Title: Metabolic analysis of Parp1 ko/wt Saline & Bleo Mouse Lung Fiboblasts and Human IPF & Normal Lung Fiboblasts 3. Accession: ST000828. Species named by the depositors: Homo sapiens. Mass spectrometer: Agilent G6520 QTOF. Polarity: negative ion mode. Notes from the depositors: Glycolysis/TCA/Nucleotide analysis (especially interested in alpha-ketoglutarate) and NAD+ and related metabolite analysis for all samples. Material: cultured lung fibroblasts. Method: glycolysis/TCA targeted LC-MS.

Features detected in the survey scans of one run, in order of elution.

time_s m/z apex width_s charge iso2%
1372 198.952 5.7e2 11 - -
1372 581.959 5.7e2 17 - -
1372 1010.019 5.6e2 31 - -
1372 241.214 5.0e2 24 - -
1373 223.020 9.5e2 5 - -
1373 281.246 6.1e2 21 - -
1375 176.045 1.0e3 61 - -
1375 156.945 9.1e2 50 - -
1375 372.970 6.7e2 7 - -
1375 173.075 5.2e2 17 - -
1376 171.136 5.9e2 30 - -
1377 310.899 6.6e2 23 - -
1380 248.970 8.5e2 31 - -
1380 209.067 5.7e2 10 - -
1380 882.032 5.4e2 21 - -
1384 214.913 6.0e2 24 - -
1386 364.887 7.9e2 28 - -
1386 241.217 5.2e2 14 - -
1386 709.941 5.0e2 24 - -
1387 395.865 5.1e2 35 - -
1387 248.042 4.6e2 21 - -
1388 208.070 7.7e2 53 - -
1388 299.002 6.6e2 21 - -
1389 176.041 8.5e2 10 - -
1390 310.901 7.2e2 40 - -
1391 261.058 9.3e2 13 - -
1391 157.124 7.0e2 6 - -
1391 115.075 5.7e2 42 - -
1391 470.250 5.1e2 9 - -
1393 285.100 9.7e2 7 - -
1393 176.983 7.4e2 28 - -
1393 223.016 4.6e2 9 - -
1395 380.907 6.3e2 4 - -
1395 235.179 5.8e2 30 - -
1395 211.929 5.5e2 41 - -
1397 197.039 8.4e2 12 - -
1397 173.077 5.4e2 27 - -
1398 474.840 9.8e2 60 - -
1398 1080.008 7.7e2 80 - -
1398 398.859 5.7e2 14 - -
1398 441.870 5.6e2 43 - -
1398 116.971 5.2e2 6 - -
1399 306.074 4.6e2 9 - -
1399 940.012 4.5e2 17 - -
1400 284.268 6.2e2 9 - -
1401 856.980 6.8e2 56 - -
1401 257.818 5.4e2 23 - -
1402 276.934 8.2e2 8 - -
1403 989.021 4.7e2 9 - -
1403 318.886 4.7e2 31 - -
1406 284.264 6.1e2 8 - -
1406 121.031 4.6e2 4 - -
1407 285.096 9.3e2 11 - -
1407 581.951 6.3e2 8 - -
1407 1010.027 4.9e2 15 - -
1408 194.910 9.8e2 10 - -
1408 380.901 9.2e2 16 - -
1408 248.970 7.6e2 19 - -
1409 982.616 5.5e2 10 - -
1411 337.899 9.3e2 6 - -
1413 119.136 9.6e2 10 - -
1413 176.981 5.6e2 13 - -
1414 856.986 6.1e2 17 - -
1415 378.990 4.6e2 9 - -
1416 397.866 5.5e2 24 - -
1418 152.936 5.2e2 22 - -
1421 284.267 8.5e2 12 - -
1421 211.932 7.3e2 19 - -
1421 208.073 6.2e2 7 - -
1422 209.065 5.2e2 19 - -
1423 256.237 8.3e2 15 - -
1423 171.101 5.1e2 22 - -
1424 285.098 1.1e3 36 - -
1424 518.845 6.0e2 12 - -
1424 255.819 5.0e2 14 - -
1425 581.958 6.0e2 35 - -
1425 263.051 5.6e2 16 - -
1425 143.106 5.5e2 14 - -
1426 755.989 6.9e2 12 - -
1428 256.233 9.8e2 9 - -
1428 260.916 9.6e2 9 - -
1428 248.968 5.7e2 16 - -
1428 1007.998 5.5e2 26 - -
1428 397.862 4.8e2 10 - -
1429 337.900 9.1e2 19 - -
1429 379.905 4.7e2 13 - -
1429 306.074 4.7e2 9 - -
1430 281.250 6.1e2 22 - -
1430 364.889 6.0e2 40 - -
1430 177.038 5.1e2 30 - -
1430 227.198 4.6e2 13 - -
1430 197.040 4.6e2 6 - -
1431 299.002 7.3e2 27 - -
1432 310.901 7.8e2 23 - -
1432 208.073 4.6e2 11 - -
1433 380.903 8.8e2 21 - -
1434 191.021 6.9e2 24 - -
1434 395.866 4.6e2 17 - -
1436 398.859 4.9e2 8 - -
1437 223.018 8.3e2 24 - -
1437 961.008 6.7e2 12 - -
1437 1034.991 6.3e2 48 - -
1437 115.074 6.2e2 21 - -
1437 387.024 6.1e2 6 - -
1437 1032.017 5.8e2 9 - -
1437 1007.989 5.7e2 25 - -
1438 197.044 5.7e2 8 - -
1438 356.991 5.5e2 13 - -
1438 152.938 5.4e2 13 - -
1438 191.015 5.1e2 8 - -
1438 518.848 4.9e2 22 - -
1440 193.052 8.4e2 56 - -
1440 338.898 7.3e2 10 - -
1440 693.969 5.3e2 21 - -
1441 305.023 8.3e2 8 - -
1442 173.076 5.3e2 32 - -
1443 305.019 1.0e3 13 - -
1443 882.022 7.6e2 96 - -
1443 387.019 6.4e2 13 - -
1443 728.994 6.1e2 26 - -
1443 248.972 6.0e2 4 - -
1443 1010.015 5.7e2 13 - -
1443 176.977 5.1e2 7 - -
1443 989.016 5.0e2 19 - -
1444 194.906 9.5e2 37 - -
1444 256.234 8.9e2 12 - -
1444 214.914 6.2e2 59 - -
1444 785.975 5.2e2 23 - -
1444 274.880 4.9e2 23 - -
1444 255.821 4.7e2 14 - -
1445 134.892 5.8e2 27 - -
1445 212.928 5.0e2 17 - -
1445 115.077 4.8e2 19 - -
1446 157.121 9.7e2 67 - -
1448 310.898 7.4e2 19 - -
1448 241.217 6.6e2 36 - -
1448 381.001 4.8e2 22 - -
1449 299.005 6.7e2 35 - -
1450 1010.023 5.1e2 20 - -
1450 379.910 4.8e2 8 - -
1451 211.931 5.2e2 24 - -
1451 909.053 4.9e2 39 - -
1452 329.922 7.9e2 18 - -
1452 248.969 6.5e2 11 - -
1452 281.246 5.9e2 17 - -
1452 1034.980 5.5e2 6 - -
1453 978.975 9.0e2 38 - -
1453 581.955 6.8e2 12 - -
1453 173.079 5.6e2 8 - -
1454 116.967 8.1e2 35 - -
1454 186.972 7.8e2 62 - -
1454 1007.997 5.1e2 19 - -
1454 439.869 4.8e2 16 - -
1455 194.907 9.7e2 7 - -
1455 287.911 7.8e2 89 - -
1456 191.018 6.3e2 45 - -
1456 177.038 5.4e2 19 - -
1458 230.914 5.1e2 24 - -
1459 755.981 9.5e2 160 - -
1459 208.069 7.6e2 32 - -
1460 115.075 6.1e2 9 - -
1461 171.135 5.6e2 23 - -
1461 197.041 5.5e2 23 - -
1461 281.246 5.3e2 9 - -
1462 152.937 5.8e2 18 - -
1462 1032.015 4.6e2 9 - -
1463 173.077 5.3e2 9 - -
1464 474.841 9.1e2 92 - -
1465 214.913 6.1e2 11 - -
1465 487.285 5.7e2 14 - -
1465 248.971 5.4e2 9 - -
1465 981.770 4.7e2 9 - -
1466 310.903 7.5e2 25 - -
1468 310.899 7.0e2 22 - -
1468 230.914 5.2e2 10 - -
1469 211.929 6.5e2 25 - -
1470 194.906 8.2e2 28 - -
1470 192.956 4.7e2 14 - -
1471 241.215 5.7e2 26 - -
1472 364.888 7.6e2 17 - -
1473 256.234 7.7e2 14 - -
1473 143.106 6.3e2 27 - -
1473 1007.987 5.4e2 11 - -
1473 255.821 5.2e2 37 - -
1474 866.006 6.2e2 8 - -
1474 223.019 5.7e2 37 - -
1474 693.973 5.3e2 24 - -
1477 143.108 5.0e2 17 - -
1477 518.848 4.9e2 28 - -
1478 380.904 8.0e2 34 - -
1478 193.054 7.2e2 6 - -
1480 119.135 9.8e2 19 - -
1480 329.920 9.7e2 35 - -
1480 157.123 9.1e2 9 - -
1481 186.973 6.9e2 21 - -
1481 196.904 5.7e2 47 - -
1482 260.918 1.0e3 50 - -
1482 198.954 6.3e2 121 - -
1482 115.075 5.6e2 36 - -
1482 306.078 5.0e2 6 - -
1482 209.065 4.6e2 10 - -
1484 156.947 9.3e2 9 - -
1485 272.882 9.4e2 54 - -
1485 325.014 4.6e2 20 - -
1486 263.049 5.4e2 8 - -
1486 281.250 5.3e2 19 - -
1486 194.939 5.0e2 6 - -
1486 439.877 4.6e2 9 - -
1487 581.955 7.1e2 24 - -
1487 211.932 6.0e2 9 - -
1487 130.086 5.0e2 24 - -
1488 208.069 9.2e2 18 - -
1488 1008.002 5.7e2 16 - -
1488 441.872 4.9e2 9 - -
1490 1010.022 5.7e2 65 - -
1490 281.245 5.4e2 15 - -
1490 176.984 5.0e2 11 - -
1492 260.920 9.2e2 4 - -
1492 1080.016 6.9e2 17 - -
1492 305.023 6.3e2 14 - -
1492 1034.988 6.0e2 35 - -
1492 1032.014 4.6e2 23 - -
1494 440.870 9.2e2 38 - -
1494 534.810 5.3e2 32 - -
1495 313.905 7.7e2 8 - -
1495 310.903 6.1e2 20 - -
1495 230.916 4.7e2 6 - -
1496 487.289 5.2e2 13 - -
1497 1034.988 6.7e2 79 - -
1499 909.054 8.4e2 13 - -
1499 856.978 7.8e2 58 - -
1499 1007.988 7.3e2 16 - -
1500 284.268 7.1e2 12 - -
1500 152.936 6.0e2 19 - -
1501 263.053 5.7e2 6 - -
1501 305.026 5.4e2 9 - -
1503 176.981 6.8e2 17 - -
1504 234.923 8.7e2 9 - -
1505 959.978 1.0e3 7 - -
1505 442.864 4.6e2 9 - -
1506 173.077 6.2e2 39 - -
1506 191.019 5.1e2 14 - -
1506 177.037 4.7e2 15 - -
1507 194.906 9.4e2 21 - -
1507 143.105 6.1e2 18 - -
1507 211.930 5.5e2 20 - -
1507 121.030 5.1e2 6 - -
1508 329.921 9.9e2 30 - -
1508 299.005 5.4e2 14 - -
1509 755.988 6.6e2 12 - -
1509 882.023 4.9e2 28 - -
1510 255.820 5.5e2 31 - -
1510 223.019 4.5e2 12 - -
1511 338.892 8.4e2 6 - -
1511 134.895 5.9e2 36 - -
1511 310.898 5.7e2 12 - -
1511 397.862 5.0e2 20 - -
1512 197.040 7.5e2 12 - -
1512 115.076 6.8e2 18 - -
1514 299.001 5.8e2 10 - -
1515 171.134 5.2e2 13 - -
1515 192.955 5.1e2 13 - -
1516 173.075 5.5e2 8 - -
1517 256.235 9.8e2 70 - -
1517 581.952 5.3e2 10 - -
1517 439.872 5.1e2 5 - -
1518 338.898 9.5e2 8 - -
1518 157.124 7.5e2 15 - -
1518 191.017 6.5e2 7 - -
1518 171.100 5.4e2 19 - -
1519 989.016 5.7e2 12 - -
1519 709.940 5.0e2 56 - -
1520 380.902 7.2e2 37 - -
1520 581.959 6.3e2 60 - -
1521 969.005 5.3e2 6 - -
1522 284.267 8.7e2 36 - -
1523 335.896 8.6e2 13 - -
1523 364.887 7.4e2 53 - -
1524 305.024 1.0e3 15 - -
1524 857.982 9.5e2 9 - -
1524 1063.025 9.0e2 11 - -
1524 223.020 8.6e2 11 - -
1524 142.021 7.1e2 11 - -
1524 241.216 7.0e2 42 - -
1524 785.971 5.1e2 21 - -
1524 958.348 4.7e2 8 - -
1524 693.971 4.7e2 26 - -
1525 194.904 9.2e2 14 - -
1525 173.078 5.5e2 14 - -
1526 978.982 7.0e2 17 - -
1526 121.031 5.0e2 16 - -
1527 214.917 5.4e2 13 - -
1528 440.870 9.0e2 69 - -
1528 331.917 7.8e2 39 - -
1528 130.087 5.8e2 10 - -
1529 257.818 5.5e2 21 - -
1529 253.215 5.2e2 13 - -
1531 186.973 7.2e2 41 - -
1532 335.900 1.0e3 71 - -
1533 337.892 7.7e2 13 - -
1533 116.967 7.0e2 18 - -
1534 1007.988 6.1e2 10 - -
1536 984.021 9.5e2 7 - -
1536 1063.020 8.4e2 47 - -
1536 191.019 8.1e2 12 - -
1536 487.285 7.0e2 114 - -
1536 299.000 5.8e2 7 - -
1536 152.937 5.1e2 22 - -
1538 260.921 8.3e2 8 - -
1538 256.234 7.9e2 11 - -
1539 194.906 9.8e2 22 - -
1539 248.042 5.1e2 11 - -
1539 211.931 5.0e2 19 - -
1541 882.016 4.8e2 11 - -
1542 1005.972 7.2e2 23 - -
1542 176.980 6.5e2 12 - -
1542 284.265 5.7e2 34 - -
1542 121.033 4.9e2 6 - -
1542 728.993 4.6e2 7 - -
1543 1080.007 7.1e2 191 - -
1543 212.930 5.4e2 14 - -
1543 989.021 4.9e2 7 - -
1544 116.968 8.0e2 13 - -
1544 134.893 5.2e2 18 - -
1544 709.942 4.9e2 10 - -
1546 253.014 5.2e2 9 - -
1546 1010.028 5.1e2 8 - -
1547 256.238 8.1e2 7 - -
1547 176.984 7.9e2 11 - -
1548 329.920 9.6e2 35 - -
1548 310.903 6.1e2 15 - -
1549 281.247 7.3e2 28 - -
1549 439.878 4.7e2 12 - -
1550 311.908 1.0e3 44 - -
1550 214.910 4.6e2 6 - -
1551 338.896 9.1e2 47 - -
1552 882.030 5.0e2 13 - -
1554 474.840 8.4e2 58 - -
1555 274.880 6.4e2 12 - -
1555 171.137 5.3e2 23 - -
1556 299.005 6.5e2 15 - -
1556 209.064 5.3e2 16 - -
1559 982.294 7.6e2 11 - -
1559 116.968 6.5e2 10 - -
1559 241.216 5.1e2 20 - -
1559 248.043 4.5e2 6 - -
1560 325.011 5.7e2 12 - -
1560 198.954 5.0e2 34 - -
1564 176.982 5.7e2 23 - -
1565 260.919 8.7e2 20 - -
1565 152.937 5.8e2 9 - -
1565 196.903 4.5e2 31 - -
1568 248.044 6.0e2 7 - -
1568 214.910 5.7e2 13 - -
1568 263.047 4.6e2 8 - -
1569 331.918 8.0e2 13 - -
1569 285.047 5.5e2 26 - -
1569 325.016 5.2e2 8 - -
1571 311.909 8.1e2 31 - -
1572 335.901 1.0e3 36 - -
1572 260.920 7.2e2 8 - -
1573 157.121 9.5e2 33 - -
1573 313.907 8.9e2 29 - -
1574 276.929 9.9e2 18 - -
1574 380.906 7.2e2 23 - -
1575 212.932 5.7e2 10 - -
1576 260.917 8.4e2 27 - -
1576 284.268 6.5e2 11 - -
1576 209.067 4.9e2 18 - -
1576 439.872 4.7e2 29 - -
1577 909.059 5.6e2 9 - -
1577 121.032 5.0e2 23 - -
1577 305.023 4.7e2 25 - -
1578 287.913 7.8e2 20 - -
1579 709.939 5.5e2 12 - -
1580 272.884 7.5e2 54 - -
1581 329.921 8.5e2 40 - -
1581 978.976 7.7e2 59 - -
1581 134.892 6.3e2 29 - -
1581 581.957 5.4e2 23 - -
1582 313.906 8.4e2 26 - -
1583 173.076 6.0e2 41 - -
1584 272.881 8.4e2 12 - -
1584 257.818 5.5e2 17 - -
1585 364.888 6.2e2 32 - -
1585 209.063 5.4e2 11 - -
1585 227.199 4.7e2 9 - -
1586 177.039 6.9e2 9 - -
1588 194.909 8.4e2 20 - -
1588 253.019 7.4e2 11 - -
1589 380.905 6.0e2 8 - -
1590 440.870 7.6e2 20 - -
1591 1034.988 5.9e2 27 - -
1591 989.014 5.3e2 18 - -
1592 134.896 6.4e2 14 - -
1593 186.974 7.2e2 5 - -
1593 313.910 6.0e2 6 - -
1594 331.918 9.8e2 36 - -
1594 214.913 6.4e2 6 - -
1594 284.269 5.6e2 18 - -
